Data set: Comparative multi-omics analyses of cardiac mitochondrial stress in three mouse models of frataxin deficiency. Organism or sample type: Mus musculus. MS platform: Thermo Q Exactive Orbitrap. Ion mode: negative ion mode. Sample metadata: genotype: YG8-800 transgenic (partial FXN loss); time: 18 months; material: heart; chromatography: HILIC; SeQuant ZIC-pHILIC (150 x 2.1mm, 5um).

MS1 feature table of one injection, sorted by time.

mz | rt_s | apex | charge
274.177 | 583 | 2.6e5 | 1
190.018 | 583 | 7.6e4 | -
270.065 | 583 | 5.9e4 | -
240.055 | 583 | 4.5e4 | -
152.002 | 583 | 2.7e4 | -
188.021 | 584 | 2.7e5 | -
391.571 | 584 | 1.8e5 | 2
163.061 | 584 | 1.1e5 | -
152.044 | 584 | 1.1e5 | -
454.240 | 584 | 5.6e4 | -
341.072 | 584 | 5.0e4 | -
312.130 | 584 | 4.3e4 | -
308.099 | 584 | 4.0e4 | -
589.217 | 584 | 3.3e4 | -
253.217 | 584 | 2.2e4 | -
83.014 | 584 | 2.0e4 | -
436.165 | 585 | 1.9e5 | 1
419.178 | 585 | 1.6e5 | -
341.150 | 585 | 1.4e5 | -
215.039 | 585 | 1.2e5 | -
211.084 | 585 | 1.1e5 | -
304.027 | 585 | 4.2e4 | -
343.122 | 585 | 3.9e4 | -
392.166 | 585 | 3.3e4 | -
567.236 | 585 | 2.8e4 | -
349.162 | 585 | 2.5e4 | -
348.087 | 587 | 2.2e5 | 1
203.104 | 587 | 1.4e5 | -
545.253 | 587 | 8.7e4 | -
299.087 | 587 | 8.5e4 | -
540.216 | 587 | 7.3e4 | -
118.918 | 587 | 7.1e4 | -
162.041 | 587 | 6.7e4 | -
141.980 | 587 | 6.5e4 | -
285.083 | 587 | 5.9e4 | -
441.984 | 587 | 3.2e4 | -
182.046 | 587 | 2.7e4 | -
379.069 | 587 | 2.7e4 | -
149.989 | 587 | 2.4e4 | -
452.139 | 587 | 2.4e4 | -
177.034 | 587 | 2.0e4 | -
310.115 | 588 | 1.6e5 | -
294.993 | 588 | 1.5e5 | -
676.322 | 588 | 8.8e4 | 1
807.390 | 588 | 3.9e4 | -
671.286 | 588 | 3.8e4 | -
284.110 | 588 | 3.1e4 | -
360.011 | 588 | 3.0e4 | -
229.987 | 588 | 2.3e4 | -
292.072 | 589 | 1.3e5 | -
254.034 | 589 | 9.6e4 | -
273.120 | 589 | 8.7e4 | -
293.069 | 589 | 8.4e4 | -
281.093 | 589 | 6.0e4 | -
302.101 | 589 | 4.6e4 | -
116.934 | 589 | 4.2e4 | -
109.008 | 589 | 2.8e4 | -
130.022 | 590 | 1.6e5 | -
414.170 | 590 | 5.7e4 | -
518.234 | 590 | 5.5e4 | -
649.304 | 591 | 1.4e5 | 1
88.018 | 591 | 1.0e5 | -
311.110 | 591 | 5.9e4 | -
911.442 | 591 | 4.9e4 | -
304.079 | 591 | 3.1e4 | -
102.028 | 591 | 2.8e4 | -
189.088 | 593 | 1.8e5 | -
124.999 | 593 | 1.0e5 | -
130.077 | 593 | 5.1e4 | -
88.035 | 593 | 4.9e4 | -
780.373 | 593 | 3.9e4 | -
169.025 | 593 | 2.2e4 | -
124.015 | 593 | 2.2e4 | -
107.997 | 594 | 2.4e5 | -
297.108 | 594 | 1.3e5 | -
238.050 | 594 | 8.7e4 | -
159.030 | 594 | 6.1e4 | -
272.074 | 594 | 6.0e4 | -
180.041 | 594 | 4.3e4 | -
157.014 | 594 | 3.7e4 | -
135.050 | 594 | 2.6e4 | -
297.022 | 594 | 2.4e4 | -
165.040 | 595 | 2.0e5 | -
159.066 | 595 | 1.2e5 | -
282.033 | 595 | 1.1e5 | -
97.028 | 595 | 6.3e4 | -
213.068 | 595 | 5.9e4 | -
226.050 | 595 | 5.8e4 | -
299.105 | 595 | 4.9e4 | -
150.019 | 595 | 4.5e4 | -
228.039 | 595 | 4.3e4 | -
136.015 | 595 | 2.8e4 | -
149.061 | 595 | 2.3e4 | -
916.478 | 596 | 1.6e5 | 1
168.036 | 596 | 1.4e5 | -
103.004 | 596 | 1.2e5 | -
262.128 | 596 | 1.1e5 | -
189.040 | 596 | 7.7e4 | -
187.061 | 596 | 4.4e4 | -
96.020 | 596 | 3.4e4 | -
209.030 | 597 | 2.6e5 | -
130.055 | 597 | 1.9e5 | -
88.036 | 597 | 1.2e5 | -
690.316 | 597 | 6.2e4 | -
118.045 | 597 | 5.1e4 | -
89.027 | 597 | 4.2e4 | -
559.247 | 597 | 4.0e4 | -
129.703 | 597 | 2.5e4 | -
124.004 | 599 | 1.6e5 | -
88.062 | 599 | 1.4e5 | -
131.071 | 599 | 5.1e4 | -
170.082 | 599 | 3.8e4 | -
429.050 | 599 | 3.5e4 | -
380.190 | 599 | 3.1e4 | -
171.041 | 599 | 3.1e4 | -
139.040 | 599 | 3.1e4 | -
220.082 | 599 | 2.8e4 | -
154.055 | 600 | 1.4e5 | -
361.007 | 600 | 1.2e5 | -
249.120 | 600 | 8.7e4 | -
142.998 | 600 | 7.6e4 | -
253.987 | 600 | 6.1e4 | -
87.045 | 600 | 3.0e4 | -
293.176 | 600 | 2.7e4 | -
176.046 | 600 | 2.6e4 | -
72.009 | 601 | 1.6e5 | -
306.100 | 601 | 1.5e5 | -
366.109 | 601 | 1.5e5 | -
359.151 | 601 | 1.2e5 | -
202.083 | 601 | 6.0e4 | -
305.103 | 601 | 5.4e4 | -
292.067 | 601 | 4.9e4 | -
283.068 | 601 | 4.6e4 | -
214.039 | 601 | 4.4e4 | -
215.039 | 601 | 4.3e4 | -
378.104 | 601 | 4.1e4 | -
188.068 | 601 | 3.9e4 | -
88.046 | 601 | 3.9e4 | -
138.031 | 601 | 3.9e4 | -
74.025 | 602 | 2.2e5 | -
310.078 | 602 | 7.3e4 | -
169.007 | 602 | 7.3e4 | -
119.048 | 602 | 6.8e4 | -
98.007 | 602 | 6.4e4 | -
323.079 | 602 | 4.7e4 | -
136.051 | 602 | 4.3e4 | -
142.014 | 602 | 4.3e4 | -
169.062 | 602 | 3.2e4 | -
149.010 | 602 | 2.9e4 | -
180.030 | 602 | 2.5e4 | -
177.032 | 602 | 2.4e4 | -
490.220 | 602 | 2.2e4 | -
188.021 | 603 | 2.7e5 | -
436.165 | 603 | 1.3e5 | -
381.132 | 603 | 6.7e4 | -
285.132 | 603 | 5.2e4 | -
238.108 | 603 | 4.8e4 | -
113.049 | 603 | 4.5e4 | -
341.072 | 603 | 3.9e4 | -
328.078 | 603 | 3.4e4 | -
110.072 | 603 | 2.9e4 | -
138.056 | 603 | 2.7e4 | -
346.089 | 603 | 2.4e4 | -
135.020 | 603 | 2.4e4 | -
100.040 | 603 | 2.2e4 | -
331.113 | 605 | 1.8e5 | -
271.102 | 605 | 1.7e5 | -
132.030 | 605 | 1.1e5 | -
239.140 | 605 | 9.2e4 | -
217.058 | 605 | 7.5e4 | -
190.018 | 605 | 7.0e4 | -
239.040 | 605 | 6.1e4 | -
295.102 | 605 | 5.5e4 | -
460.165 | 605 | 4.8e4 | -
227.092 | 605 | 4.5e4 | -
184.028 | 605 | 4.2e4 | -
164.994 | 605 | 4.1e4 | -
264.058 | 605 | 3.5e4 | -
379.069 | 605 | 3.5e4 | -
230.052 | 605 | 3.0e4 | -
177.048 | 605 | 2.3e4 | -
159.103 | 605 | 2.3e4 | -
96.970 | 606 | 2.6e5 | -
237.124 | 606 | 2.2e5 | 1
239.077 | 606 | 1.9e5 | -
94.980 | 606 | 1.7e5 | -
170.043 | 606 | 1.4e5 | -
98.967 | 606 | 9.7e4 | -
292.016 | 606 | 9.7e4 | -
328.027 | 606 | 9.1e4 | -
110.036 | 606 | 8.6e4 | -
174.041 | 606 | 8.6e4 | -
161.009 | 606 | 7.7e4 | -
268.104 | 606 | 7.5e4 | -
212.021 | 606 | 7.2e4 | -
154.051 | 606 | 6.1e4 | -
156.998 | 606 | 5.3e4 | -
226.012 | 606 | 5.2e4 | -
386.146 | 606 | 5.0e4 | -
430.110 | 606 | 4.5e4 | -
